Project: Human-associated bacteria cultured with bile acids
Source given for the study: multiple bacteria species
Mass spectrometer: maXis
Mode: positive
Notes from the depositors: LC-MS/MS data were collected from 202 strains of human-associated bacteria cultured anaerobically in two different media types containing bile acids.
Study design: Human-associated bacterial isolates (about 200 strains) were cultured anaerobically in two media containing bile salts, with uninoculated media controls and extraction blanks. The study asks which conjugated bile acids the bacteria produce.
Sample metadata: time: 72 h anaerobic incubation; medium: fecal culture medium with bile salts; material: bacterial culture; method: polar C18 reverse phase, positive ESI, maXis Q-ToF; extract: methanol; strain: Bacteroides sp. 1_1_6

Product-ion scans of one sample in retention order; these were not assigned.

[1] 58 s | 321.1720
{"mass": [112.087,117.068,126.055,127.085,129.107,140.000,141.102,144.104,152.015,155.083,158.091,169.099,175.118,176.120,185.100,186.020,200.129,215.110,216.098,226.117,227.130,229.126,229.994,233.130,249.146,255.144,261.124,262.128,263.140,272.171,303.143,304.146,305.162,306.160,312.170,321.173],
 "ab": [77,45,34,71,48,44,42,38,105,65,49,79,185,60,47,43,34,36,46,38,47,41,186,179,148,129,1000,122,129,67,48,36,100,38,61,115]}

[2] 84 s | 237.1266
{"mass": [83.058,85.087,93.069,98.085,103.055,107.047,110.066,111.076,115.003,119.050,120.079,121.071,127.883,128.995,131.050,132.011,136.935,163.025,165.082,165.979,170.911,174.133,174.987,177.140,180.084,184.907,185.927,188.923,188.941,191.995,192.140,193.009,195.108,195.147,211.107,222.023],
 "ab": [66,55,64,70,140,66,94,45,64,60,1000,74,78,47,52,55,56,92,47,93,68,57,60,69,45,52,64,77,48,59,53,97,44,56,45,51]}

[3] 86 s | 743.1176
{"mass": [105.070,112.023,122.095,124.088,157.055,183.013,200.059,220.029,249.086,273.027,280.082,347.065,370.248,401.174,419.736,428.131,429.172,432.384,463.125,470.113,478.571,479.184,481.016,486.435,497.037,497.963,516.973,524.880,531.998,549.245,554.271,576.442,622.028,623.063,646.204,647.224],
 "ab": [360,52,219,33,35,47,35,47,34,46,37,49,41,45,42,37,53,39,62,53,47,33,45,36,41,43,35,67,52,39,34,41,1000,47,35,39]}

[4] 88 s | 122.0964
{"mass": [77.039,78.040,78.985,79.055,80.057,81.032,81.937,91.054,95.050,103.054,105.045,105.070,106.077,106.855,118.065],
 "ab": [471,42,89,521,71,54,37,290,69,966,180,1000,76,26,45]}

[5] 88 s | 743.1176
{"mass": [79.054,86.063,103.055,105.072,122.096,156.152,189.104,215.140,221.021,224.038,261.057,286.090,318.122,324.150,333.114,373.057,375.106,388.205,413.974,439.196,457.086,466.150,471.023,472.032,485.795,509.166,510.950,513.105,527.553,549.986,557.085,581.399,594.224,622.030,623.032,624.036],
 "ab": [33,29,38,234,199,49,45,62,31,35,43,35,30,29,37,29,41,37,35,30,34,41,35,59,28,28,29,43,38,31,42,30,38,1000,116,41]}

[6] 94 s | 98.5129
{"mass": [80.973,81.936],
 "ab": [1000,180]}

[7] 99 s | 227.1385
{"mass": [77.007,80.054,83.060,85.039,89.044,96.091,97.990,99.943,106.069,109.013,110.094,113.022,114.114,115.087,118.941,120.081,121.076,129.949,133.032,135.029,141.106,145.917,145.948,152.118,152.956,153.121,163.938,175.916,180.112,181.114,184.006,186.031,195.977,198.122,205.929,225.102],
 "ab": [44,36,35,28,29,49,31,33,42,31,95,27,44,45,52,27,31,33,31,32,57,38,38,360,30,28,51,30,1000,101,28,41,33,103,31,41]}

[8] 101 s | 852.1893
{"mass": [86.097,87.087,185.089,229.155,230.160,231.171,232.167,235.093,237.108,242.187,243.029,244.079,290.120,324.153,341.078,365.901,428.973,435.132,437.695,441.127,456.117,465.982,478.974,548.728,549.934,579.576,592.594,622.030,638.326,644.010,670.025,680.852,696.296,741.824,780.033,838.133],
 "ab": [177,53,59,1000,41,464,51,58,40,36,45,41,73,77,44,41,45,40,45,47,43,56,43,39,39,39,43,141,39,42,40,59,57,61,37,64]}

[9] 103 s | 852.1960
{"mass": [86.096,154.032,220.000,229.154,230.159,231.170,232.186,324.072,375.054,377.672,387.261,415.045,423.167,431.853,432.876,454.115,463.178,472.246,478.204,508.059,533.645,533.704,538.251,540.021,543.268,554.101,560.244,566.705,566.883,576.933,622.024,644.022,646.908,718.524,838.383,843.372],
 "ab": [282,59,61,1000,376,882,57,48,68,67,52,56,68,68,57,93,53,63,51,67,57,79,56,55,93,49,49,72,79,99,302,80,61,49,49,52]}

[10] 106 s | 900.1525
{"mass": [115.036,116.070,117.075,121.068,132.064,136.075,137.080,143.118,219.099,262.111,275.098,279.135,280.138,281.140,281.876,286.174,306.144,310.183,371.207,449.037,481.491,483.131,509.949,525.649,561.553,595.724,622.058,625.515,643.228,644.006,678.917,682.307,719.915,739.708,776.203,816.179],
 "ab": [39,407,43,43,56,273,39,43,47,59,33,1000,300,98,53,35,35,35,38,35,44,40,33,35,51,41,48,41,39,46,33,33,54,39,34,51]}

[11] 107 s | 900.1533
{"mass": [114.055,116.071,132.062,136.075,147.041,187.016,279.134,280.134,281.140,299.167,301.008,320.004,324.151,332.032,356.808,401.095,431.202,462.953,463.991,467.854,478.940,532.169,549.022,560.532,572.470,622.038,626.496,635.719,645.009,680.451,693.096,695.859,705.298,745.633,790.145,870.064],
 "ab": [22,233,20,243,36,22,1000,195,70,30,22,23,20,25,23,20,21,35,21,35,28,20,21,25,28,33,26,25,21,21,23,20,29,24,21,27]}

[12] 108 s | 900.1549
{"mass": [104.054,114.054,116.072,117.076,120.082,132.067,136.075,136.175,147.047,210.120,262.108,279.133,279.969,280.138,281.142,296.985,348.162,438.168,543.877,592.844,604.309,622.051,623.031,665.801,698.051,699.525,719.096,737.928,755.078,755.287,763.591,770.162,770.316,785.273,798.912,811.488],
 "ab": [27,53,259,55,23,82,347,25,35,28,60,1000,24,215,41,23,34,38,34,23,22,35,22,30,27,25,31,22,27,32,28,27,22,29,26,25]}

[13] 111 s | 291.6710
{"mass": [84.081,86.059,86.101,87.101,96.048,112.087,116.073,120.080,127.086,128.069,132.101,139.083,139.987,142.085,155.082,157.112,160.043,162.117,169.134,173.091,176.962,182.922,186.130,193.050,197.093,197.117,198.167,211.152,216.759,239.147,252.977,256.176,261.130,263.168,268.988,290.155],
 "ab": [374,297,458,361,290,562,355,316,1000,394,335,548,277,297,510,419,329,284,761,768,690,348,284,303,522,400,323,310,342,858,284,897,297,439,323,335]}

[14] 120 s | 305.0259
{"mass": [82.030,86.097,97.077,99.055,101.046,115.089,124.948,127.049,128.036,132.103,143.118,153.129,155.973,161.969,164.070,165.995,167.000,173.060,173.114,173.986,183.001,184.007,184.103,185.010,189.122,198.978,203.946,215.978,216.983,217.973,241.014,245.125,246.130,253.126,263.902,303.098],
 "ab": [32,256,40,32,37,67,36,60,66,131,134,34,177,55,43,221,97,54,36,194,41,1000,48,107,49,54,38,691,142,90,115,113,44,36,36,44]}

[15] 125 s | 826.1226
{"mass": [105.069,144.082,146.061,159.089,184.063,186.004,188.071,189.072,205.098,212.907,397.218,415.969,445.089,480.506,499.206,532.157,535.029,539.998,561.289,563.948,566.187,575.914,580.007,606.169,621.962,622.030,622.138,623.031,624.023,627.088,662.175,672.970,686.919,695.030,712.156,723.059],
 "ab": [15,35,39,14,18,21,446,22,130,16,16,16,20,19,17,14,17,37,17,18,14,20,27,24,26,1000,20,137,15,19,16,14,15,15,14,19]}

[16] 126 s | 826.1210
{"mass": [118.065,144.083,146.056,188.071,189.073,190.079,203.053,205.098,206.098,477.989,493.705,540.015,557.999,607.595,621.906,622.029,622.115,623.028,624.041,822.378],
 "ab": [11,12,13,301,33,23,14,122,12,13,11,34,11,10,11,1000,14,135,20,11]}

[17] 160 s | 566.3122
{"mass": [86.097,120.080,127.086,136.076,155.083,169.133,170.137,173.095,188.072,197.129,198.130,226.151,229.160,241.087,244.131,255.095,292.132,310.208,312.162,329.192,338.133,339.137,339.243,367.230,393.226,409.209,410.248,411.222,437.204,438.203,446.271,446.775,467.280,525.312,526.174,526.314],
 "ab": [66,42,48,43,91,1000,112,43,50,356,51,46,40,46,42,62,46,43,66,112,612,84,48,49,60,419,100,43,429,93,63,71,38,414,43,105]}

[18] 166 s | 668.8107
{"mass": [120.082,167.079,168.081,171.105,183.148,185.168,188.071,205.097,211.141,213.126,215.113,217.129,227.070,229.154,230.122,246.083,260.997,268.164,296.096,313.212,314.921,365.267,393.114,407.262,415.239,417.690,423.164,426.203,443.897,447.129,472.716,558.592,565.174,567.031,625.162,666.319],
 "ab": [123,206,125,121,297,123,1000,370,368,286,162,188,145,167,173,130,139,128,128,121,143,154,123,125,446,190,121,128,123,130,125,141,123,128,149,132]}

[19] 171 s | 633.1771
{"mass": [116.068,120.081,124.089,126.125,159.088,169.092,175.000,177.053,189.073,231.096,240.128,247.135,260.098,275.142,303.084,315.055,317.180,325.079,331.103,332.102,341.031,347.135,351.146,362.032,362.065,381.184,394.661,422.116,463.004,483.116,484.107,487.108,539.329,541.981,631.167,633.178],
 "ab": [43,31,31,29,40,40,55,36,33,32,29,37,29,34,73,37,30,30,230,43,30,38,29,29,30,37,29,29,32,81,47,33,29,29,108,1000]}

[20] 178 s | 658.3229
{"mass": [84.043,86.098,102.053,116.071,129.105,217.135,218.132,226.153,227.103,228.101,245.110,245.135,257.098,262.155,264.146,326.173,340.131,360.167,360.206,389.210,440.177,441.231,459.216,460.202,465.758,470.261,487.199,538.282,552.349,557.339,585.340,595.130,604.289,609.750,610.812,633.345],
 "ab": [126,135,148,1000,134,492,92,482,775,118,118,160,79,59,70,236,390,73,74,64,78,162,145,76,59,77,80,61,61,75,155,67,71,85,60,88]}

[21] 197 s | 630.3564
{"mass": [115.042,183.116,215.108,219.162,228.109,229.154,240.100,251.151,272.122,281.174,327.176,354.911,376.202,378.162,383.191,390.916,402.142,424.513,425.022,428.248,436.105,443.905,455.255,456.122,473.970,505.616,514.221,514.914,543.213,553.097,563.978,571.268,594.307,602.478,605.247,622.013],
 "ab": [103,156,124,112,105,1000,108,120,120,105,136,110,127,136,110,108,112,120,120,167,110,108,172,158,136,141,120,127,112,132,108,136,156,108,112,110]}

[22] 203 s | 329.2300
{"mass": [115.070,121.085,136.059,162.108,166.978,168.930,173.972,175.082,179.990,191.035,193.054,196.907,202.104,214.814,217.248,221.186,224.916,231.054,232.973,237.928,239.981,240.109,247.083,253.081,256.093,263.895,266.821,268.067,269.978,287.083,295.862,302.863,304.091,305.021,329.227],
 "ab": [115,103,87,126,108,82,75,82,77,98,49,148,70,52,94,54,89,87,101,115,91,61,68,89,91,56,91,77,87,108,66,87,101,49,1000]}

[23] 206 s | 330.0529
{"mass": [93.069,97.083,105.069,118.001,127.047,138.128,145.100,153.094,155.030,156.076,164.108,188.953,193.035,197.129,205.030,212.856,225.092,230.008,234.878,235.111,238.059,241.044,243.063,248.059,253.995,256.986,258.977,280.856,284.935,295.033,303.886,310.939,311.084,314.100,326.945,328.180],
 "ab": [723,569,831,1000,508,738,662,785,584,446,461,631,708,615,831,554,539,708,677,677,754,646,523,584,877,554,692,738,539,508,554,815,492,554,539,692]}

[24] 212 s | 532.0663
{"mass": [80.050,81.035,94.065,99.990,128.110,138.035,150.036,171.035,182.026,183.032,211.033,213.127,249.992,261.024,266.091,271.950,286.076,293.036,306.040,323.084,331.073,335.239,338.076,365.066,373.170,384.068,386.319,386.829,394.474,395.123,399.041,399.865,456.530,486.060,488.079,532.062],
 "ab": [44,60,176,53,50,61,79,44,1000,70,55,45,41,43,65,42,98,55,41,42,70,48,46,55,41,47,51,58,68,42,51,52,46,63,77,183]}

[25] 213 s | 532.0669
{"mass": [94.066,138.042,182.026,184.026,197.130,213.050,216.955,219.978,232.037,240.014,248.057,259.050,279.063,295.100,298.074,305.037,307.157,313.114,338.093,339.089,345.037,347.081,348.094,371.913,378.152,416.830,417.013,417.386,422.101,440.201,457.123,486.059,486.244,488.074,530.046,532.066],
 "ab": [191,171,1000,141,115,101,107,101,117,103,97,115,123,137,91,93,111,99,91,109,115,97,139,105,91,111,149,89,87,87,93,99,97,147,89,266]}

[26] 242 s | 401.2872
{"mass": [115.960,131.073,150.997,157.084,159.062,164.114,169.095,226.824,234.897,239.088,239.110,249.092,272.081,277.813,279.012,280.859,281.892,289.212,293.867,307.960,311.994,317.354,318.153,324.906,331.139,331.209,339.021,339.213,344.831,356.776,362.872,363.172,368.101,386.159,393.976,401.288],
 "ab": [161,34,35,35,42,62,42,38,40,41,43,32,40,37,48,39,33,69,58,35,40,35,41,39,38,52,33,35,54,34,47,38,47,49,51,1000]}

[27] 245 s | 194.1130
{"mass": [84.956,91.058,94.041,107.049,109.932,110.973,123.057,124.084,130.930,131.928,131.950,135.045,135.107,136.931,152.904,153.140,162.890,168.941,176.069,177.954,186.937,188.922,194.116],
 "ab": [64,64,93,298,68,50,78,59,68,60,41,1000,50,41,70,39,57,77,46,52,52,134,177]}

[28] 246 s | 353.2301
{"mass": [81.069,82.945,83.050,90.979,91.060,115.006,115.039,123.078,132.922,138.078,152.976,169.106,179.075,194.062,195.020,202.109,214.906,227.826,232.030,238.000,239.110,253.159,254.853,256.908,264.096,264.121,265.067,270.000,272.980,279.331,285.073,307.941,313.939,317.217,335.055,353.228],
 "ab": [109,86,119,98,129,107,94,80,92,84,82,78,92,80,96,193,88,111,84,111,115,92,117,104,86,84,82,82,88,104,109,80,90,80,127,1000]}

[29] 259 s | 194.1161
{"mass": [82.931,84.961,90.903,92.899,93.058,98.989,102.944,105.046,106.073,107.050,107.930,109.099,113.008,119.050,119.085,128.988,134.927,135.044,136.049,136.936,140.951,150.093,152.901,170.910,180.019,188.927,192.168,194.115],
 "ab": [37,126,155,55,56,83,52,60,55,684,44,29,78,100,44,80,59,1000,43,59,46,48,37,100,62,43,59,50]}

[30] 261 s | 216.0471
{"mass": [90.904,92.902,98.091,108.915,110.910,116.987,118.922,128.070,130.932,131.003,131.931,133.928,134.946,148.014,149.936,152.953,158.922,158.961,159.027,161.036,172.953,173.030,174.901,175.931,181.042,183.072,186.080,187.126,187.949,190.221,191.169,196.896,198.037,198.221,201.023,216.050],
 "ab": [87,97,150,87,140,108,258,137,150,79,189,271,118,82,100,103,71,103,124,97,76,97,87,95,95,87,82,116,211,100,103,126,140,118,592,1000]}

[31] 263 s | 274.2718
{"mass": [84.961,88.077,98.975,99.987,106.088,106.962,107.087,131.046,140.915,148.021,149.972,152.951,157.103,159.117,175.026,187.920,192.052,195.914,196.200,200.927,201.932,209.951,217.926,222.900,229.919,229.986,230.244,231.182,231.245,233.134,244.989,249.042,256.263,265.869,266.945,274.273],
 "ab": [88,80,60,60,69,88,82,79,97,54,60,68,76,86,74,57,111,52,103,55,54,71,76,65,69,54,62,59,59,74,52,74,136,71,63,1000]}

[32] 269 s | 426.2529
{"mass": [95.087,157.102,159.117,175.111,177.127,193.121,225.165,227.142,235.148,239.178,241.159,245.154,253.157,257.150,259.169,271.167,297.188,311.201,317.226,318.233,335.238,336.240,353.247,354.252,355.253,371.259,372.262,389.267,399.235,408.245,408.745,409.211,410.213,417.252,417.754,426.257],
 "ab": [42,37,32,57,44,35,39,58,55,34,38,98,37,37,35,111,50,55,126,52,567,139,1000,250,39,425,135,36,62,94,43,99,52,51,43,39]}

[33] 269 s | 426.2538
{"mass": [135.115,157.100,169.099,185.136,193.123,199.148,211.148,225.163,227.140,235.151,243.136,243.181,245.155,249.166,253.159,259.166,267.174,271.169,275.176,297.184,311.206,317.224,325.250,335.236,336.239,353.248,354.252,355.258,371.258,372.263,389.270,399.234,408.243,409.205,410.208,417.246],
 "ab": [30,30,29,41,54,41,30,36,36,49,40,28,107,30,32,32,28,145,30,42,38,83,35,518,177,1000,304,29,326,106,88,37,31,109,36,64]}

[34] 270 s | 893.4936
{"mass": [80.948,157.061,216.135,227.101,253.165,353.246,391.096,417.139,429.258,430.265,445.227,447.280,451.248,452.235,482.264,483.244,487.217,488.225,489.216,490.224,516.276,557.133,561.219,618.727,625.399,648.849,659.382,665.528,668.851,689.380,851.489,852.487,852.827,855.502,857.505,891.473],
 "ab": [69,43,42,42,37,42,43,46,353,170,79,155,102,49,44,45,1000,380,256,172,46,39,47,37,47,38,44,45,49,63,98,105,45,57,41,46]}

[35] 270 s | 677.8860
{"mass": [123.117,133.983,155.082,268.182,269.117,335.243,336.242,353.245,354.246,371.261,372.265,389.266,399.246,408.247,408.751,417.244,418.242,419.234,426.256,426.758,427.250,429.266,447.271,453.723,463.240,464.174,476.246,481.249,561.227,624.120,629.398,629.892,646.282,648.373,648.860,657.396],
 "ab": [238,127,140,165,157,145,127,1000,200,430,155,258,147,200,147,337,165,157,772,522,190,312,495,132,150,135,245,262,360,132,243,215,142,127,198,140]}

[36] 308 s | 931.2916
{"mass": [110.071,178.949,217.107,272.146,310.270,311.274,341.186,365.831,425.923,436.994,442.305,445.180,467.299,475.996,508.958,568.438,590.856,627.016,628.770,638.868,644.007,658.937,661.169,664.990,673.588,683.345,690.875,699.298,701.617,739.076,739.733,754.882,780.592,827.594,874.838,895.580],
 "ab": [35,41,61,26,1000,303,25,37,43,24,27,34,38,32,39,52,58,36,32,28,65,25,34,27,30,49,45,49,65,30,43,36,33,35,42,32]}

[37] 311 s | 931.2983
{"mass": [104.057,120.085,132.985,136.076,157.083,186.121,296.200,310.272,310.319,311.276,312.279,326.238,331.152,364.236,443.203,448.792,463.016,490.267,491.964,508.280,518.220,569.153,600.188,601.212,606.259,617.177,630.847,644.010,645.017,667.977,674.287,677.844,705.026,706.679,710.606,806.292],
 "ab": [43,38,37,35,36,32,56,1000,61,143,68,45,33,40,36,48,32,30,39,58,38,42,33,30,30,30,30,103,30,31,38,32,45,32,35,31]}

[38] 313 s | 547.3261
{"mass": [99.987,110.068,162.921,173.042,182.024,196.941,236.986,237.046,249.909,251.086,257.041,286.857,301.106,316.871,341.011,346.939,356.867,365.125,380.039,380.971,383.037,387.959,397.275,403.462,403.900,428.988,436.741,453.499,457.723,463.338,469.263,493.300,494.007,515.484,541.599,547.325],
 "ab": [94,104,118,107,139,88,134,136,104,123,88,120,115,88,112,94,96,112,102,112,112,120,86,139,102,94,91,104,112,118,160,86,225,110,91,1000]}

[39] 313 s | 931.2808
{"mass": [183.145,185.110,226.949,231.117,233.126,270.282,273.967,310.164,310.274,311.278,312.289,348.946,367.807,384.779,448.191,592.233,630.352,632.251,637.664,641.856,644.001,645.034,685.773,690.797,735.108,744.761,759.169,759.961,769.063,778.091,794.707,798.607,805.872,851.161,863.635,878.230],
 "ab": [120,105,100,83,83,105,95,90,1000,404,120,88,78,88,75,93,78,193,95,120,93,80,90,103,90,123,98,75,98,98,125,88,130,120,85,128]}

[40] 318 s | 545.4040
{"mass": [117.015,124.994,146.026,151.045,182.951,188.918,200.127,220.036,233.068,253.108,259.049,310.870,318.116,319.857,360.809,361.184,374.036,376.876,383.833,383.970,392.936,408.956,411.991,413.966,419.805,419.868,429.812,438.406,442.808,444.214,459.841,469.267,481.660,484.076,487.302,545.402],
 "ab": [57,92,49,57,52,57,78,57,53,78,45,67,60,93,47,57,48,60,51,49,69,53,65,57,58,49,61,61,69,58,69,49,73,51,64,1000]}
